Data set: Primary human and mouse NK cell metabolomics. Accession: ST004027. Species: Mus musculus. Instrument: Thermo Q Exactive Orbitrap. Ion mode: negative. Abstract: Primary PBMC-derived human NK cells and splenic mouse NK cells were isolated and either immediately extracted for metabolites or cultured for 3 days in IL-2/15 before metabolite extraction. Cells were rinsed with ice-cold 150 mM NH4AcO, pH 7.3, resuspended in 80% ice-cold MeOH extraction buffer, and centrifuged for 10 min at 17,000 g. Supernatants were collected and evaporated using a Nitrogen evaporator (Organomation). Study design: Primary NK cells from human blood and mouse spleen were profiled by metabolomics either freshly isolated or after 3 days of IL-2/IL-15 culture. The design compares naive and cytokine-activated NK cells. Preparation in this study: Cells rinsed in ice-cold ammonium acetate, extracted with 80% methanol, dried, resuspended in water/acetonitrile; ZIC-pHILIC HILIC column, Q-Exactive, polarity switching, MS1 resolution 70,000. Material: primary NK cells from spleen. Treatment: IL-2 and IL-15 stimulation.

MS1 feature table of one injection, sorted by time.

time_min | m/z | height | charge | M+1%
2.22 | 143.915 | 2.0e4 | - | -
2.22 | 285.171 | 1.9e4 | - | -
2.22 | 164.954 | 1.8e4 | - | -
2.26 | 315.181 | 4.5e4 | - | -
2.26 | 205.053 | 4.4e4 | - | -
2.26 | 231.123 | 4.2e4 | - | -
2.26 | 197.081 | 4.2e4 | - | -
2.26 | 335.171 | 4.0e4 | - | -
2.26 | 277.165 | 3.9e4 | - | -
2.26 | 127.075 | 3.6e4 | - | -
2.26 | 269.103 | 3.6e4 | - | -
2.26 | 143.935 | 3.2e4 | - | -
2.26 | 133.065 | 3.0e4 | - | -
2.26 | 239.092 | 3.0e4 | - | -
2.26 | 287.150 | 2.7e4 | - | -
2.26 | 141.055 | 2.5e4 | - | -
2.26 | 318.164 | 2.4e4 | - | -
2.26 | 103.014 | 2.2e4 | - | -
2.26 | 289.166 | 1.6e4 | - | -
2.30 | 275.114 | 4.3e4 | - | -
2.30 | 243.087 | 4.1e4 | - | -
2.30 | 224.092 | 4.0e4 | - | -
2.30 | 156.066 | 3.7e4 | - | -
2.30 | 303.145 | 3.7e4 | - | -
2.30 | 231.087 | 3.6e4 | - | -
2.30 | 169.050 | 3.5e4 | - | -
2.30 | 199.061 | 3.4e4 | - | -
2.30 | 436.164 | 3.0e4 | - | -
2.30 | 158.081 | 2.9e4 | - | -
2.30 | 259.155 | 2.9e4 | - | -
2.30 | 240.087 | 2.7e4 | - | -
2.30 | 198.076 | 2.6e4 | - | -
2.30 | 419.186 | 2.6e4 | - | -
2.30 | 331.139 | 2.5e4 | - | -
2.30 | 149.060 | 2.5e4 | - | -
2.30 | 299.114 | 2.4e4 | - | -
2.30 | 85.011 | 2.4e4 | - | -
2.30 | 254.104 | 2.3e4 | - | -
2.30 | 125.060 | 2.3e4 | - | -
2.30 | 154.050 | 2.3e4 | - | -
2.30 | 423.224 | 2.0e4 | - | -
2.30 | 114.055 | 1.8e4 | - | -
2.34 | 365.181 | 4.0e4 | - | -
2.34 | 247.118 | 3.7e4 | - | -
2.34 | 420.169 | 2.5e4 | - | -
2.34 | 191.092 | 2.2e4 | - | -
2.34 | 502.222 | 2.1e4 | - | -
2.34 | 292.148 | 1.8e4 | - | -
2.34 | 219.087 | 1.6e4 | - | -
2.34 | 128.071 | 1.5e4 | - | -
2.37 | 166.046 | 4.5e4 | - | -
2.37 | 186.113 | 3.2e4 | - | -
2.37 | 715.049 | 1.7e4 | - | -
2.37 | 191.055 | 1.7e4 | - | -
2.37 | 205.071 | 1.6e4 | - | -
2.37 | 166.022 | 1.6e4 | - | -
2.41 | 166.048 | 3.2e4 | - | -
2.41 | 220.178 | 2.0e4 | - | -
2.41 | 832.607 | 1.9e4 | - | -
2.45 | 605.022 | 3.8e4 | - | -
2.45 | 184.953 | 3.8e4 | - | -
2.45 | 199.006 | 3.7e4 | - | -
2.45 | 766.537 | 3.4e4 | - | -
2.45 | 355.098 | 1.8e4 | - | -
2.45 | 130.058 | 1.5e4 | - | -
2.48 | 146.024 | 2.5e4 | - | -
2.48 | 256.066 | 1.3e4 | - | -
2.48 | 185.111 | 1.3e4 | - | -
2.52 | 179.011 | 3.8e4 | - | -
2.52 | 92.021 | 2.1e4 | - | -
2.52 | 270.101 | 1.6e4 | - | -
2.52 | 182.086 | 1.6e4 | - | -
2.52 | 876.629 | 1.4e4 | - | -
2.52 | 213.113 | 1.1e4 | - | -
2.56 | 636.023 | 2.1e4 | - | -
2.56 | 145.934 | 1.7e4 | - | -
2.56 | 93.000 | 1.5e4 | - | -
2.56 | 200.056 | 7.6e3 | - | -
2.60 | 512.523 | 2.0e4 | - | -
2.63 | 255.074 | 2.2e4 | - | -
2.63 | 74.991 | 1.3e4 | - | -
2.63 | 139.928 | 1.2e4 | - | -
2.67 | 211.108 | 2.9e4 | - | -
2.67 | 215.165 | 1.4e4 | - | -
2.67 | 236.105 | 1.2e4 | - | -
2.67 | 282.252 | 1.2e4 | - | -
2.67 | 246.982 | 1.2e4 | - | -
2.67 | 675.534 | 1.2e4 | - | -
2.71 | 117.055 | 3.0e4 | - | -
2.71 | 206.139 | 2.6e4 | - | -
2.71 | 144.999 | 1.7e4 | - | -
2.71 | 189.131 | 1.6e4 | - | -
2.71 | 125.060 | 1.3e4 | - | -
2.75 | 170.101 | 1.7e4 | - | -
2.75 | 136.990 | 1.7e4 | - | -
2.75 | 149.023 | 1.6e4 | - | -
2.75 | 177.091 | 1.6e4 | - | -
2.75 | 378.045 | 1.4e4 | - | -
2.75 | 161.045 | 1.3e4 | - | -
2.75 | 178.087 | 1.0e4 | - | -
2.75 | 183.166 | 1.0e4 | - | -
2.78 | 166.061 | 4.7e4 | - | -
2.78 | 101.063 | 2.5e4 | - | -
2.78 | 150.001 | 2.3e4 | - | -
2.78 | 287.150 | 1.3e4 | - | -
2.78 | 90.027 | 1.1e4 | - | -
2.78 | 226.181 | 1.1e4 | - | -
2.78 | 101.032 | 1.0e4 | - | -
2.82 | 684.047 | 2.5e4 | - | -
2.82 | 269.140 | 1.3e4 | - | -
2.82 | 331.000 | 1.0e4 | - | -
2.90 | 342.134 | 1.6e4 | - | -
2.90 | 153.055 | 1.5e4 | - | -
2.90 | 199.019 | 1.4e4 | - | -
2.90 | 715.048 | 1.4e4 | - | -
2.90 | 357.192 | 1.2e4 | - | -
2.90 | 244.127 | 1.1e4 | - | -
2.93 | 184.952 | 4.3e4 | - | -
2.93 | 98.979 | 1.9e4 | - | -
2.93 | 220.147 | 1.7e4 | - | -
2.93 | 305.160 | 1.5e4 | - | -
2.93 | 273.171 | 1.3e4 | - | -
2.93 | 795.559 | 1.2e4 | - | -
2.93 | 318.164 | 1.2e4 | - | -
2.93 | 95.024 | 1.2e4 | - | -
2.98 | 101.064 | 2.9e4 | - | -
2.98 | 253.217 | 2.1e4 | - | -
2.98 | 406.317 | 2.0e4 | - | -
2.98 | 143.915 | 2.0e4 | - | -
2.98 | 184.097 | 1.7e4 | - | -
2.98 | 422.171 | 1.6e4 | - | -
2.98 | 169.053 | 1.6e4 | - | -
2.98 | 314.140 | 1.6e4 | - | -
2.98 | 205.159 | 1.3e4 | - | -
2.98 | 239.060 | 1.2e4 | - | -
2.98 | 315.181 | 1.1e4 | - | -
2.98 | 230.986 | 9.4e3 | - | -
3.01 | 574.523 | 1.8e4 | 2 | 86
3.01 | 139.937 | 1.8e4 | - | -
3.01 | 116.933 | 1.3e4 | - | -
3.01 | 170.118 | 1.3e4 | - | -
3.01 | 101.087 | 1.1e4 | - | -
3.01 | 111.044 | 1.1e4 | - | -
3.01 | 819.558 | 8.9e3 | - | -
3.05 | 75.008 | 4.0e4 | - | -
3.05 | 121.040 | 1.8e4 | - | -
3.05 | 99.044 | 1.8e4 | - | -
3.05 | 99.925 | 1.3e4 | - | -
3.05 | 88.003 | 1.3e4 | - | -
3.05 | 247.155 | 1.2e4 | - | -
3.05 | 299.114 | 1.1e4 | - | -
3.05 | 366.035 | 1.1e4 | - | -
3.05 | 285.171 | 1.0e4 | - | -
3.05 | 241.181 | 1.0e4 | - | -
3.09 | 183.065 | 2.7e4 | - | -
3.09 | 91.077 | 2.5e4 | - | -
3.09 | 313.165 | 1.7e4 | - | -
3.09 | 326.188 | 1.6e4 | - | -
3.09 | 186.964 | 1.4e4 | - | -
3.09 | 239.112 | 1.1e4 | - | -
3.09 | 271.192 | 1.0e4 | - | -
3.09 | 148.952 | 9.2e3 | - | -
3.13 | 465.154 | 1.5e4 | - | -
3.13 | 287.150 | 1.5e4 | - | -
3.13 | 122.024 | 1.1e4 | - | -
3.17 | 490.874 | 1.4e4 | - | -
3.17 | 196.097 | 1.1e4 | - | -
3.20 | 79.956 | 2.1e4 | - | -
3.20 | 110.071 | 2.0e4 | - | -
3.20 | 125.060 | 1.6e4 | - | -
3.20 | 440.159 | 1.5e4 | - | -
3.20 | 261.113 | 1.5e4 | - | -
3.20 | 138.055 | 1.1e4 | - | -
3.20 | 305.124 | 1.0e4 | - | -
3.20 | 175.097 | 8.6e3 | - | -
3.24 | 93.017 | 3.2e4 | - | -
3.24 | 209.975 | 1.7e4 | - | -
3.24 | 185.111 | 1.7e4 | - | -
3.24 | 331.140 | 1.1e4 | - | -
3.28 | 182.931 | 1.6e4 | - | -
3.28 | 754.560 | 1.4e4 | - | -
3.28 | 263.150 | 1.1e4 | - | -
3.32 | 167.053 | 3.8e4 | - | -
3.32 | 450.021 | 1.6e4 | - | -
3.32 | 102.019 | 1.3e4 | - | -
3.36 | 513.023 | 2.0e4 | - | -
3.36 | 182.086 | 1.9e4 | - | -
3.36 | 180.102 | 1.4e4 | - | -
3.36 | 194.082 | 1.3e4 | - | -
3.36 | 283.119 | 1.2e4 | - | -
3.36 | 170.101 | 1.2e4 | - | -
3.36 | 95.024 | 1.1e4 | - | -
3.36 | 97.065 | 9.2e3 | - | -
3.39 | 481.021 | 4.5e4 | - | -
3.39 | 266.011 | 3.5e4 | - | -
3.39 | 425.193 | 1.7e4 | - | -
3.39 | 116.933 | 1.4e4 | - | -
3.39 | 138.987 | 1.2e4 | - | -
3.39 | 109.040 | 1.1e4 | - | -
3.39 | 502.223 | 1.1e4 | - | -
3.43 | 505.150 | 3.2e4 | - | -
3.43 | 168.998 | 2.4e4 | - | -
3.43 | 253.144 | 1.7e4 | - | -
3.43 | 116.034 | 1.5e4 | - | -
3.43 | 298.156 | 1.4e4 | - | -
3.43 | 345.192 | 1.1e4 | - | -
3.47 | 166.046 | 3.6e4 | - | -
3.47 | 168.066 | 2.2e4 | - | -
3.47 | 325.156 | 1.9e4 | - | -
3.47 | 258.921 | 1.1e4 | - | -
3.47 | 246.982 | 9.3e3 | - | -
3.51 | 270.101 | 1.8e4 | - | -
3.51 | 166.064 | 1.5e4 | - | -
3.51 | 189.131 | 1.3e4 | - | -
3.51 | 125.096 | 1.2e4 | - | -
3.51 | 261.098 | 1.2e4 | - | -
3.51 | 273.171 | 1.1e4 | - | -
3.55 | 183.031 | 3.6e4 | - | -
3.55 | 208.065 | 1.7e4 | - | -
3.55 | 128.071 | 1.6e4 | - | -
3.55 | 264.161 | 1.3e4 | - | -
3.55 | 181.086 | 1.1e4 | - | -
3.55 | 271.192 | 1.0e4 | - | -
3.59 | 250.145 | 2.2e4 | - | -
3.59 | 99.044 | 1.9e4 | - | -
3.59 | 636.022 | 1.9e4 | - | -
3.59 | 114.055 | 1.5e4 | - | -
3.59 | 179.071 | 1.4e4 | - | -
3.59 | 110.071 | 1.3e4 | - | -
3.59 | 147.029 | 1.0e4 | - | -
3.62 | 99.001 | 4.6e4 | - | -
3.62 | 146.986 | 1.5e4 | - | -
3.62 | 259.082 | 1.5e4 | - | -
3.62 | 255.087 | 1.4e4 | - | -
3.62 | 269.139 | 1.3e4 | - | -
3.62 | 194.939 | 9.9e3 | - | -
3.66 | 184.953 | 4.8e4 | - | -
3.66 | 494.995 | 4.1e4 | - | -
3.66 | 182.897 | 3.9e4 | - | -
3.66 | 101.056 | 2.6e4 | - | -
3.66 | 342.134 | 1.9e4 | - | -
3.66 | 378.045 | 1.7e4 | - | -
3.66 | 184.892 | 1.7e4 | - | -
3.66 | 379.197 | 1.6e4 | - | -
3.66 | 165.995 | 1.5e4 | - | -
3.66 | 159.026 | 1.1e4 | - | -
3.70 | 182.896 | 4.2e4 | - | -
3.70 | 99.010 | 3.8e4 | - | -
3.70 | 142.923 | 2.9e4 | - | -
3.70 | 512.523 | 2.0e4 | - | -
3.70 | 312.172 | 1.8e4 | - | -
3.70 | 275.093 | 1.6e4 | - | -
3.70 | 244.119 | 1.5e4 | - | -
3.70 | 143.001 | 1.4e4 | - | -
3.70 | 182.942 | 1.3e4 | - | -
3.70 | 244.127 | 1.3e4 | - | -
3.70 | 266.151 | 1.2e4 | - | -
3.70 | 219.066 | 1.1e4 | - | -
3.74 | 289.165 | 1.2e4 | - | -
3.77 | 101.063 | 2.4e4 | - | -
3.77 | 418.187 | 2.4e4 | - | -
3.77 | 203.128 | 1.9e4 | - | -
3.77 | 239.111 | 1.4e4 | - | -
3.77 | 673.230 | 1.3e4 | - | -
3.77 | 153.055 | 1.1e4 | - | -
3.81 | 86.024 | 2.1e4 | - | -
3.81 | 164.985 | 1.7e4 | - | -
3.81 | 131.915 | 1.1e4 | - | -
3.85 | 173.118 | 2.6e4 | - | -
3.85 | 99.032 | 2.2e4 | - | -
3.85 | 312.993 | 1.9e4 | - | -
3.85 | 249.149 | 1.8e4 | - | -
3.85 | 220.146 | 1.6e4 | - | -
3.85 | 355.097 | 1.2e4 | - | -
3.85 | 149.060 | 1.2e4 | - | -
3.85 | 111.044 | 1.2e4 | - | -
3.85 | 371.161 | 1.0e4 | - | -
3.89 | 133.991 | 4.7e4 | - | -
3.89 | 184.952 | 4.4e4 | - | -
3.89 | 103.064 | 1.9e4 | - | -
3.89 | 184.949 | 1.6e4 | - | -
3.89 | 391.197 | 1.5e4 | - | -
3.89 | 234.158 | 1.3e4 | - | -
3.89 | 257.176 | 1.2e4 | - | -
3.89 | 285.171 | 1.2e4 | - | -
3.93 | 317.124 | 1.5e4 | - | -
3.93 | 315.181 | 1.2e4 | - | -
3.93 | 169.123 | 1.2e4 | - | -
3.97 | 238.127 | 1.6e4 | - | -
3.97 | 303.181 | 1.3e4 | - | -
3.97 | 182.992 | 1.2e4 | - | -
3.97 | 283.119 | 1.1e4 | - | -
3.97 | 261.098 | 7.3e3 | - | -
4.00 | 183.032 | 3.9e4 | - | -
4.00 | 462.983 | 2.2e4 | - | -
4.00 | 183.004 | 1.8e4 | - | -
4.00 | 163.039 | 1.7e4 | - | -
4.00 | 257.239 | 1.6e4 | - | -
4.00 | 170.101 | 1.0e4 | - | -
4.00 | 188.071 | 1.0e4 | - | -
4.00 | 266.151 | 9.1e3 | - | -
4.04 | 644.535 | 2.2e4 | - | -
4.04 | 110.071 | 1.8e4 | - | -
4.04 | 116.034 | 1.6e4 | - | -
4.04 | 345.192 | 1.5e4 | - | -
4.04 | 92.020 | 1.4e4 | - | -
4.04 | 307.166 | 9.8e3 | - | -
4.04 | 212.092 | 9.6e3 | - | -
4.08 | 167.053 | 3.9e4 | - | -
4.08 | 248.998 | 2.4e4 | - | -
4.08 | 101.009 | 1.8e4 | - | -
4.08 | 213.113 | 1.6e4 | - | -
4.08 | 168.066 | 1.6e4 | - | -
4.08 | 159.027 | 1.1e4 | - | -
4.08 | 614.036 | 1.0e4 | - | -
4.08 | 170.118 | 1.0e4 | - | -
4.12 | 182.979 | 2.2e4 | - | -
4.12 | 210.113 | 1.8e4 | - | -
4.12 | 189.131 | 1.6e4 | - | -
4.12 | 154.050 | 1.5e4 | - | -
4.12 | 136.990 | 1.3e4 | - | -
4.12 | 166.957 | 1.3e4 | - | -
4.12 | 308.143 | 1.2e4 | - | -
4.12 | 101.032 | 1.0e4 | - | -
4.16 | 99.008 | 4.6e4 | - | -
4.16 | 182.977 | 3.7e4 | - | -
4.16 | 95.985 | 3.2e4 | - | -
4.16 | 182.087 | 1.9e4 | - | -
4.16 | 436.164 | 1.9e4 | - | -
4.16 | 225.113 | 1.9e4 | - | -
4.16 | 163.061 | 1.8e4 | - | -
4.16 | 396.133 | 1.6e4 | - | -
4.16 | 490.873 | 1.5e4 | - | -
4.16 | 394.019 | 1.3e4 | - | -
4.16 | 264.161 | 1.2e4 | - | -
4.16 | 673.231 | 1.1e4 | - | -
4.16 | 537.212 | 9.3e3 | - | -
4.20 | 167.053 | 3.4e4 | - | -
4.20 | 178.050 | 2.1e4 | - | -
4.20 | 334.166 | 1.6e4 | - | -
4.20 | 470.008 | 1.6e4 | - | -
4.20 | 326.188 | 1.5e4 | - | -
4.20 | 182.937 | 1.3e4 | - | -
4.20 | 121.040 | 1.3e4 | - | -
4.20 | 543.522 | 1.3e4 | 2 | 98
4.20 | 311.161 | 1.2e4 | - | -
4.20 | 253.217 | 1.1e4 | - | -
4.20 | 196.097 | 1.1e4 | - | -
4.23 | 208.119 | 2.6e4 | - | -
4.23 | 200.092 | 9.4e3 | - | -
4.23 | 191.107 | 7.3e3 | - | -
4.27 | 205.108 | 1.9e4 | - | -
4.27 | 130.058 | 1.9e4 | - | -
4.27 | 419.187 | 1.7e4 | - | -
4.27 | 124.001 | 1.7e4 | - | -
4.27 | 185.029 | 1.4e4 | - | -
4.27 | 146.045 | 1.4e4 | - | -
4.27 | 104.003 | 1.3e4 | - | -
4.27 | 180.102 | 1.2e4 | - | -
4.27 | 89.060 | 9.5e3 | - | -
4.31 | 465.154 | 2.1e4 | - | -
4.31 | 236.105 | 1.7e4 | - | -
4.31 | 294.134 | 1.6e4 | - | -
4.31 | 88.011 | 1.3e4 | - | -
4.31 | 114.957 | 1.2e4 | - | -
4.31 | 184.978 | 1.1e4 | - | -
4.31 | 112.051 | 1.1e4 | - | -
4.35 | 221.081 | 2.3e4 | - | -
4.35 | 133.050 | 2.3e4 | - | -
4.35 | 428.186 | 1.9e4 | - | -
4.35 | 123.901 | 1.7e4 | - | -
4.35 | 116.933 | 1.7e4 | - | -
4.35 | 355.098 | 1.2e4 | - | -
4.39 | 98.979 | 1.9e4 | - | -
4.39 | 301.129 | 1.7e4 | - | -
4.39 | 271.155 | 1.6e4 | - | -
4.39 | 182.944 | 1.3e4 | - | -
4.39 | 186.965 | 1.2e4 | - | -
4.39 | 283.119 | 1.1e4 | - | -
4.39 | 215.165 | 1.1e4 | - | -
4.39 | 136.947 | 9.6e3 | - | -
4.43 | 653.049 | 2.6e4 | - | -
4.43 | 357.192 | 2.0e4 | - | -
4.43 | 313.165 | 1.4e4 | - | -
4.43 | 244.127 | 1.2e4 | - | -
4.43 | 239.112 | 1.2e4 | - | -
4.46 | 502.222 | 1.7e4 | - | -
4.46 | 125.060 | 1.6e4 | - | -
4.46 | 139.937 | 1.5e4 | - | -
4.50 | 99.009 | 4.5e4 | - | -
4.50 | 299.114 | 1.8e4 | - | -
4.50 | 675.247 | 1.6e4 | - | -
4.50 | 112.039 | 1.3e4 | - | -
4.50 | 282.252 | 1.2e4 | - | -
4.50 | 298.156 | 1.0e4 | - | -
4.50 | 184.097 | 1.0e4 | - | -
4.50 | 178.087 | 9.6e3 | - | -
4.54 | 184.970 | 3.1e4 | - | -
4.54 | 684.048 | 1.7e4 | - | -
4.54 | 137.024 | 1.6e4 | - | -
